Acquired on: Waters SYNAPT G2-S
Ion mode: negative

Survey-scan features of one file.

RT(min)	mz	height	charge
14.70	585.327	3.8e2	-
14.75	712.592	2.1e3	1
14.75	768.612	1.2e3	1
14.75	751.550	1.0e3	1
14.75	758.586	7.1e2	-
14.75	759.585	5.8e2	-
14.75	686.540	4.7e2	-
14.75	670.546	4.1e2	-
14.75	817.576	4.0e2	-
14.80	710.577	2.1e3	1
14.80	742.599	1.7e3	1
14.80	680.570	1.3e3	1
14.80	700.552	9.2e2	-
14.80	732.572	7.3e2	-
14.80	701.555	6.9e2	-
14.80	941.563	6.0e2	-
14.80	810.576	4.9e2	-
14.85	731.470	1.1e4	1
14.85	840.498	6.0e2	-
14.85	295.173	5.3e2	-
14.85	173.089	4.7e2	-
14.85	796.569	4.7e2	-
14.85	171.055	4.4e2	-
14.90	638.548	1.3e3	-
14.90	780.575	4.0e2	-
14.95	682.585	1.4e3	-
14.95	702.560	5.1e2	-
14.95	744.599	4.8e2	-
15.03	694.585	5.0e3	1
15.03	724.592	1.9e3	1
15.03	684.560	1.8e3	1
15.03	782.626	1.6e3	1
15.03	747.573	7.4e2	-
15.03	772.599	6.4e2	-
15.03	716.574	6.2e2	-
15.03	121.040	6.1e2	-
15.03	773.601	5.6e2	-
15.03	715.572	4.8e2	-
15.03	1094.806	4.6e2	-
15.03	297.162	3.8e2	-
15.08	756.612	2.8e3	1
15.08	763.518	2.1e3	1
15.08	746.584	1.3e3	-
15.08	726.605	1.3e3	-
15.08	777.542	1.2e3	1
15.08	118.935	7.7e2	-
15.08	748.576	6.4e2	-
15.08	733.527	3.8e2	-
15.13	223.033	9.1e2	-
15.13	230.101	5.9e2	-
15.13	292.944	5.2e2	-
15.13	797.528	4.5e2	-
15.13	753.496	3.9e2	-
15.13	719.513	3.7e2	-
15.18	696.600	2.1e3	1
15.18	791.548	3.8e2	-
15.23	740.621	3.3e3	1
15.23	730.589	1.2e3	-
15.23	779.576	8.3e2	1
15.23	796.642	7.3e2	1
15.23	865.515	6.2e2	-
15.23	732.592	6.0e2	-
15.28	738.604	3.0e3	1
15.28	770.628	1.5e3	1
15.28	708.601	1.0e3	-
15.28	760.602	7.6e2	-
15.28	778.548	5.0e2	-
15.28	838.609	4.2e2	-
15.33	164.935	6.9e2	-
15.33	912.530	4.9e2	1
15.33	794.603	4.5e2	-
15.33	822.652	4.4e2	-
15.38	866.514	5.2e2	-
15.38	753.490	5.1e2	-
15.38	833.587	4.4e2	-
15.38	800.623	4.3e2	-
15.43	710.615	1.2e3	1
15.43	780.652	8.0e2	-
15.43	810.653	7.4e2	1
15.51	754.637	1.8e3	-
15.51	722.617	1.7e3	1
15.51	752.621	1.1e3	-
15.51	793.593	7.2e2	-
15.51	353.205	4.6e2	-
15.51	956.576	4.2e2	-
15.51	796.536	3.9e2	-
15.56	785.649	1.3e3	1
15.56	774.618	9.2e2	1
15.56	836.670	6.1e2	1
15.56	810.663	5.9e2	1
15.56	520.880	4.2e2	-
15.61	724.633	2.7e3	1
15.61	714.603	7.5e2	-
15.61	219.107	6.6e2	-
15.61	744.612	5.4e2	-
15.61	356.153	5.3e2	-
15.61	281.173	4.8e2	-
15.61	381.225	4.5e2	-
15.61	378.906	4.2e2	-
15.66	768.654	3.2e3	1
15.66	794.667	1.5e3	1
15.66	758.625	1.2e3	1
15.66	807.613	1.2e3	1
15.66	701.599	8.4e2	-
15.66	759.562	6.6e2	-
15.66	1086.835	5.2e2	-
15.66	91.034	4.0e2	-
15.66	585.330	3.8e2	-
15.71	766.639	1.8e3	-
15.71	798.660	1.5e3	-
15.71	736.631	1.0e3	1
15.71	753.625	9.7e2	-
15.71	727.611	8.5e2	-
15.71	954.574	7.6e2	-
15.71	836.643	5.3e2	-
15.71	441.184	4.0e2	-
15.76	821.627	8.9e2	1
15.76	219.179	8.9e2	-
15.76	850.684	4.7e2	-
15.81	738.645	1.1e3	-
15.81	739.648	9.2e2	-
15.81	728.615	7.2e2	-
15.81	808.681	6.6e2	-
15.81	820.680	6.2e2	-
15.81	186.044	4.6e2	-
15.86	782.667	1.8e3	-
15.86	767.641	9.3e2	-
15.86	715.612	7.4e2	1
15.86	802.648	6.9e2	-
15.86	849.655	4.7e2	-
15.86	797.536	4.2e2	-
15.91	805.561	4.9e3	1
15.91	750.646	1.6e3	-
15.91	812.674	1.6e3	1
15.91	397.212	6.8e2	-
15.91	485.327	5.0e2	-
15.91	864.697	3.9e2	-
15.99	822.695	8.8e2	1
15.99	866.525	6.7e2	1
15.99	835.642	6.4e2	-
15.99	795.536	6.0e2	-
15.99	848.705	4.2e2	-
15.99	834.693	3.9e2	-
15.99	287.185	3.7e2	-
16.04	796.683	3.1e3	1
16.04	752.660	2.2e3	-
16.04	786.654	8.0e2	-
16.04	760.565	4.4e2	-
16.09	729.627	4.4e3	1
16.09	755.639	2.2e3	1
16.09	781.653	7.8e2	-
16.09	940.567	6.8e2	-
16.09	955.577	6.4e2	-
16.09	1101.781	5.0e2	-
16.09	836.708	4.4e2	-
16.14	835.551	9.6e2	-
16.14	249.152	7.4e2	-
16.14	865.524	7.0e2	-
16.14	1027.753	5.8e2	-
16.14	227.133	5.4e2	-
16.14	867.525	3.8e2	-
16.19	743.641	1.4e3	-
16.19	766.675	1.3e3	-
16.19	717.629	8.6e2	-
16.19	162.028	5.9e2	-
16.19	938.557	3.9e2	-
16.19	227.169	3.7e2	-
16.24	778.674	1.7e3	1
16.24	810.696	1.3e3	-
16.24	879.597	1.2e3	-
16.24	242.945	1.1e3	-
16.24	850.720	5.3e2	-
16.24	253.146	4.5e2	-
16.24	980.599	4.0e2	-
16.29	1031.744	2.8e3	-
16.29	283.190	7.7e2	-
16.29	187.104	7.3e2	-
16.29	291.158	7.2e2	-
16.29	920.755	6.3e2	-
16.29	683.377	3.9e2	-
16.34	780.688	2.0e3	-
16.34	731.642	1.6e3	-
16.34	277.144	9.5e2	-
16.34	833.594	6.3e2	-
16.34	770.656	5.7e2	-
16.34	964.776	5.0e2	-
16.34	479.352	4.6e2	-
16.34	243.199	4.4e2	-
16.34	612.274	4.0e2	-
16.40	757.654	2.6e3	1
16.40	783.667	1.4e3	1
16.40	137.045	9.4e2	-
16.40	250.963	7.4e2	-
16.40	186.045	7.0e2	-
16.40	836.554	6.5e2	1
16.40	487.280	5.3e2	-
16.40	937.553	4.6e2	-
16.40	380.260	4.0e2	-
16.40	257.213	4.0e2	-
16.40	397.320	3.8e2	-
